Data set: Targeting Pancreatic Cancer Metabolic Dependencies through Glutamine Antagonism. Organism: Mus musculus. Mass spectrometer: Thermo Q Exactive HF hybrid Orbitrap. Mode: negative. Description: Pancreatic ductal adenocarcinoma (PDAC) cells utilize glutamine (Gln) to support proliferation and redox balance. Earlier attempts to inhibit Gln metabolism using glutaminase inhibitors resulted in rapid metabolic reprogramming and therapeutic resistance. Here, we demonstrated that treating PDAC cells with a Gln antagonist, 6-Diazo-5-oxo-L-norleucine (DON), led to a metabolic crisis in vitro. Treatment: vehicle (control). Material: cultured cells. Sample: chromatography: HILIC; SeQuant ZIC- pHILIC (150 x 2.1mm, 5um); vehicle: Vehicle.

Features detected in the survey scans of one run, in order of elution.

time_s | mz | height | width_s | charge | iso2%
445 | 154.946 | 1.2e5 | 18 | - | -
445 | 94.962 | 7.6e4 | 13 | - | -
445 | 134.864 | 6.2e4 | 17 | - | -
445 | 420.198 | 4.6e4 | 27 | - | -
445 | 78.051 | 3.7e4 | 14 | - | -
445 | 310.129 | 3.0e4 | 73 | - | -
445 | 195.999 | 2.9e4 | 29 | - | -
445 | 232.924 | 2.7e4 | 17 | - | -
445 | 243.086 | 2.6e4 | 44 | - | -
446 | 127.983 | 6.8e4 | 5 | - | -
446 | 134.864 | 6.5e4 | 19 | - | -
446 | 164.071 | 5.6e4 | 22 | - | -
446 | 205.831 | 4.8e4 | 21 | - | -
446 | 194.105 | 4.5e4 | 6 | - | -
446 | 203.833 | 4.4e4 | 19 | - | -
446 | 225.908 | 3.3e4 | 15 | - | -
447 | 132.867 | 1.2e5 | 21 | - | -
447 | 188.092 | 1.1e5 | 15 | - | -
447 | 78.029 | 3.1e4 | 15 | - | -
448 | 130.113 | 1.5e5 | 11 | - | -
448 | 237.087 | 9.5e4 | 19 | 1 | -
448 | 140.070 | 8.3e4 | 70 | - | -
448 | 331.161 | 7.7e4 | 22 | 1 | -
448 | 205.064 | 4.9e4 | 13 | - | -
448 | 127.896 | 3.2e4 | 33 | - | -
450 | 121.936 | 5.1e4 | 6 | - | -
450 | 194.106 | 4.6e4 | 14 | - | -
450 | 329.047 | 2.9e4 | 12 | - | -
451 | 111.007 | 4.7e4 | 27 | - | -
451 | 137.075 | 4.6e4 | 12 | - | -
451 | 230.114 | 3.5e4 | 39 | - | -
452 | 247.093 | 6.9e4 | 29 | - | -
452 | 185.081 | 3.7e4 | 20 | - | -
452 | 449.023 | 3.2e4 | 13 | - | -
454 | 435.065 | 4.8e4 | 23 | - | -
455 | 109.039 | 4.3e4 | 7 | - | -
455 | 301.999 | 4.2e4 | 11 | - | -
455 | 487.748 | 3.8e4 | 11 | - | -
456 | 121.958 | 7.1e4 | 11 | - | -
456 | 217.082 | 6.7e4 | 24 | - | -
